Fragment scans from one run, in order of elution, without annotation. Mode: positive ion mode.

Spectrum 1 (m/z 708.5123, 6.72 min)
117.058 (3), 129.141 (3), 136.031 (3), 327.078 (13), 383.143 (29), 439.204 (53), 495.266 (100), 551.328 (53), 607.392 (52), 638.002 (4), 663.453 (40)

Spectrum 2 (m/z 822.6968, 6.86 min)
84.081 (30), 128.070 (3), 130.086 (6), 149.053 (2), 153.127 (3), 173.093 (2), 308.331 (6), 360.363 (59), 362.378 (7), 377.390 (2), 378.372 (5), 406.368 (3), 419.401 (13), 420.384 (51), 423.395 (20), 465.405 (7), 557.500 (4), 571.519 (3), 575.515 (100), 593.527 (24), 599.517 (9), 608.061 (2), 617.526 (21), 635.534 (14), 735.628 (13), 777.636 (3)

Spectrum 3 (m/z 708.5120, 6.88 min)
327.078 (12), 383.141 (25), 439.204 (50), 495.266 (100), 551.329 (51), 607.392 (62), 663.454 (46)

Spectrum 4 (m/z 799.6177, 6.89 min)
140.847 (3), 144.023 (4), 269.959 (4), 353.231 (9), 420.084 (4), 434.440 (3), 441.382 (33), 442.366 (9), 597.496 (5), 626.501 (4), 639.507 (32), 799.619 (100)

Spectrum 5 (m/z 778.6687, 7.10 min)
81.070 (5), 84.081 (36), 91.888 (12), 121.925 (4), 153.128 (6), 235.954 (4), 360.363 (80), 362.378 (5), 419.400 (18), 420.384 (78), 423.395 (13), 465.406 (11), 571.518 (6), 575.515 (100), 593.524 (13), 599.514 (15), 617.528 (25), 635.530 (7), 691.599 (54), 767.513 (6)

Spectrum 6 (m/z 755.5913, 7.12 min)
83.955 (6), 91.889 (4), 237.736 (4), 387.766 (4), 441.380 (34), 442.370 (11), 496.098 (4), 566.121 (4), 639.506 (18), 755.592 (100)

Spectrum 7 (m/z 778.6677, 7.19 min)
84.081 (34), 130.086 (7), 153.127 (4), 308.331 (5), 325.213 (3), 360.363 (80), 362.379 (6), 378.373 (5), 406.367 (3), 419.402 (15), 420.327 (3), 420.384 (82), 423.396 (20), 449.373 (4), 465.406 (8), 489.406 (4), 557.501 (4), 571.519 (3), 575.421 (3), 575.515 (100), 575.608 (3), 589.529 (4), 593.527 (11), 599.515 (16), 617.525 (30), 635.535 (5), 691.598 (50), 733.610 (4)

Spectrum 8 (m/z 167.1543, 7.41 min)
109.076 (3), 124.087 (2), 125.082 (100), 150.103 (4), 167.154 (70)

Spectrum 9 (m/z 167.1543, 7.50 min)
109.076 (4), 124.087 (3), 125.082 (100), 150.103 (5), 167.154 (62)

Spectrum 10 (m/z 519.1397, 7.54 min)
91.057 (18), 149.045 (26), 167.056 (32), 221.084 (3), 223.065 (3), 225.043 (6), 239.095 (7), 281.051 (13), 283.031 (12), 299.062 (100), 344.977 (22), 359.029 (7), 415.037 (9)

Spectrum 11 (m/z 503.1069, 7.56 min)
91.057 (24), 149.045 (36), 167.056 (52), 221.085 (7), 239.095 (11), 266.999 (2), 281.051 (15), 283.031 (10), 299.062 (100), 299.097 (3), 344.938 (2), 344.977 (26), 359.029 (12), 415.038 (15)

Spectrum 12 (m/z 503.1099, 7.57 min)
91.057 (22), 149.045 (35), 167.056 (45), 221.084 (6), 239.095 (13), 266.999 (3), 281.051 (14), 283.031 (10), 299.062 (100), 341.018 (2), 344.976 (25), 359.028 (10), 415.037 (14), 503.116 (3)

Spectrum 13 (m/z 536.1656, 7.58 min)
91.057 (8), 149.045 (24), 167.055 (24), 221.085 (5), 223.064 (4), 225.043 (5), 239.095 (8), 281.051 (19), 283.030 (7), 299.062 (100), 344.977 (16), 359.029 (8), 415.037 (13), 503.108 (4)

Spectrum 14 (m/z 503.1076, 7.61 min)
91.057 (20), 149.045 (37), 167.056 (50), 221.085 (6), 239.095 (13), 266.999 (2), 281.051 (16), 283.029 (10), 299.062 (100), 344.977 (24), 347.795 (2), 359.028 (14), 415.038 (17)

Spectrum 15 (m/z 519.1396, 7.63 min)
91.057 (18), 149.045 (27), 167.055 (30), 221.085 (4), 223.063 (3), 225.043 (6), 239.095 (8), 267.000 (2), 281.051 (15), 283.030 (12), 299.062 (100), 344.977 (22), 359.029 (8), 415.037 (8)

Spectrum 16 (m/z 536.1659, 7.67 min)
91.057 (10), 149.045 (24), 167.056 (26), 221.084 (4), 223.064 (5), 225.043 (6), 239.095 (8), 281.051 (18), 283.031 (7), 299.062 (100), 344.977 (16), 359.029 (8), 415.037 (10), 503.107 (3)

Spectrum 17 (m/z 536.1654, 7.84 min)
91.057 (11), 149.045 (20), 167.056 (26), 221.084 (4), 223.063 (4), 225.043 (5), 239.095 (7), 281.051 (17), 283.031 (7), 299.062 (100), 344.977 (16), 359.029 (8), 415.037 (11), 503.109 (3)

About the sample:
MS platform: Q Exactive
Study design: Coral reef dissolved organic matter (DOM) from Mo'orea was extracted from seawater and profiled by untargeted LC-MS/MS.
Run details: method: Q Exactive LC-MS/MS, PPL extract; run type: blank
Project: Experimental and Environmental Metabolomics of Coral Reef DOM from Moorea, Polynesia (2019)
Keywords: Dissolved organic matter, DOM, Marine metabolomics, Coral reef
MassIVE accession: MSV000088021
